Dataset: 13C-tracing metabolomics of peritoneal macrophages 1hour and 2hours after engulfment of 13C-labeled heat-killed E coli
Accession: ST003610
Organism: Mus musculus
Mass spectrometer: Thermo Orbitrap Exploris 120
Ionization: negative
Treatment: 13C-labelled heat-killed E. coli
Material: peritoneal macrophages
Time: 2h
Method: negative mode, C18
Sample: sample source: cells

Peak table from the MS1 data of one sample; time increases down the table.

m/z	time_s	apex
295.112	104	1.8e5
232.975	104	1.8e5
85.030	104	1.7e5
236.971	104	9.2e4
213.964	104	2.5e5
185.028	104	2.2e5
201.113	104	1.6e5
360.239	104	1.2e5
337.123	104	8.3e4
189.113	104	6.8e4
273.134	104	1.5e5
588.266	104	8.2e4
160.954	104	6.7e4
277.156	105	6.6e5
207.012	105	3.7e5
557.331	105	1.7e5
178.067	105	1.2e5
174.970	105	1.0e5
256.155	105	9.4e4
204.944	105	9.1e4
227.093	105	7.3e4
145.043	105	4.4e5
353.049	105	3.9e5
182.010	105	2.7e5
218.960	105	1.6e5
316.167	105	1.2e5
389.182	105	9.7e4
307.112	105	7.6e4
235.974	105	6.6e4
212.979	105	6.1e5
101.024	105	2.1e5
157.087	105	1.4e5
241.996	105	1.2e5
333.092	105	1.1e5
213.015	105	1.0e5
192.049	105	9.0e4
255.124	105	8.6e4
209.095	105	8.1e4
183.005	105	7.8e4
361.150	105	5.3e5
243.124	105	3.1e5
159.103	105	1.7e5
185.075	105	1.2e5
311.140	105	1.2e5
231.124	105	9.3e4
231.160	105	9.2e4
177.903	105	7.0e4
257.139	106	1.3e5
601.235	106	7.2e4
341.160	106	6.7e4
173.118	106	4.1e5
183.103	106	2.7e5
280.000	106	1.1e5
192.083	106	9.1e4
171.947	106	7.6e4
213.880	106	6.8e4
287.150	106	2.0e5
297.171	106	1.9e5
295.122	106	1.4e5
461.167	106	1.3e5
403.197	106	1.2e5
285.134	106	8.4e4
173.037	106	7.9e4
244.985	106	7.1e4
99.926	106	7.1e4
275.150	106	7.1e4
214.145	107	4.7e5
126.965	107	4.6e5
162.839	107	1.3e5
160.842	107	1.2e5
269.140	107	1.1e5
237.111	107	7.1e4
78.919	107	4.0e5
234.064	107	2.3e5
239.129	107	1.4e5
239.069	107	1.3e5
201.077	107	8.6e4
236.096	107	3.4e5
227.129	107	2.5e5
262.033	107	1.9e5
213.113	107	1.2e5
244.023	107	8.3e4
197.020	107	7.4e4
165.056	107	6.8e4
328.974	107	6.7e4
514.285	107	2.6e5
290.028	107	2.2e5
483.152	107	1.8e5
289.129	107	1.5e5
331.140	107	9.4e4
484.108	107	7.1e4
103.040	108	6.0e5
322.000	108	3.8e5
85.029	108	1.9e5
247.072	108	1.7e5
175.080	108	1.5e5
211.098	108	1.2e5
242.070	108	8.5e4
157.069	108	7.8e4
387.114	108	6.7e4
281.143	108	3.0e5
185.082	108	2.8e5
359.974	108	1.6e5
945.510	108	1.2e5
317.124	108	1.1e5
532.074	108	9.8e4
329.109	108	9.3e4
253.047	108	9.1e4
483.164	108	9.0e4
217.010	108	7.3e4
355.029	108	4.4e5
519.149	108	4.0e5
189.077	108	3.2e5
417.213	108	2.5e5
406.130	108	2.4e5
958.518	108	2.0e5
343.140	108	1.6e5
171.066	108	1.4e5
687.272	108	1.3e5
368.122	108	8.3e4
168.103	108	7.4e4
329.161	108	7.0e4
441.198	108	7.0e4
87.045	108	6.9e4
341.109	108	6.7e4
379.019	108	6.6e4
103.040	108	6.4e5
300.044	108	3.6e5
357.977	108	3.1e5
245.139	108	2.5e5
363.943	108	2.4e5
380.051	108	2.4e5
87.009	108	2.1e5
482.254	108	1.4e5
562.085	108	9.1e4
222.070	108	8.4e4
289.166	108	8.2e4
425.203	108	7.7e4
317.161	109	1.5e5
241.108	109	1.5e5
354.031	109	1.4e5
268.983	109	1.3e5
511.183	109	1.2e5
273.127	109	1.2e5
151.040	109	1.1e5
281.088	109	1.1e5
568.051	109	1.0e5
303.145	109	9.7e4
966.515	109	9.2e4
134.895	109	5.8e5
255.088	109	5.6e5
117.929	109	4.6e5
257.103	109	4.4e5
211.127	109	3.9e5
363.060	109	2.4e5
297.065	109	1.4e5
427.219	109	9.7e4
381.048	109	7.1e4
256.086	109	6.9e4
325.168	109	6.7e4
341.197	109	6.6e4
267.073	109	5.1e5
498.290	109	1.5e5
259.155	109	1.3e5
343.125	109	1.3e5
416.980	109	1.1e5
434.991	109	8.3e4
312.973	109	8.2e4
363.166	109	7.4e4
302.073	110	4.0e5
301.096	110	4.0e5
301.166	110	2.8e5
278.051	110	2.8e5
960.026	110	1.7e5
367.032	110	1.7e5
279.127	110	1.2e5
288.083	110	9.7e4
946.514	110	8.2e4
161.046	110	7.6e4
242.148	110	6.8e4
223.064	110	6.7e4
262.096	110	1.6e5
412.998	110	1.0e5
521.119	110	7.9e4
197.082	110	6.6e4
358.977	110	6.6e4
431.229	110	5.1e5
377.022	110	3.3e5
89.024	110	2.7e5
194.906	110	2.5e5
249.153	110	2.1e5
305.161	110	1.5e5
225.113	110	1.0e5
333.156	110	1.0e5
391.197	110	8.0e4
362.970	110	4.2e5
318.980	110	4.1e5
279.048	110	2.3e5
102.957	110	2.0e5
115.076	110	1.6e5
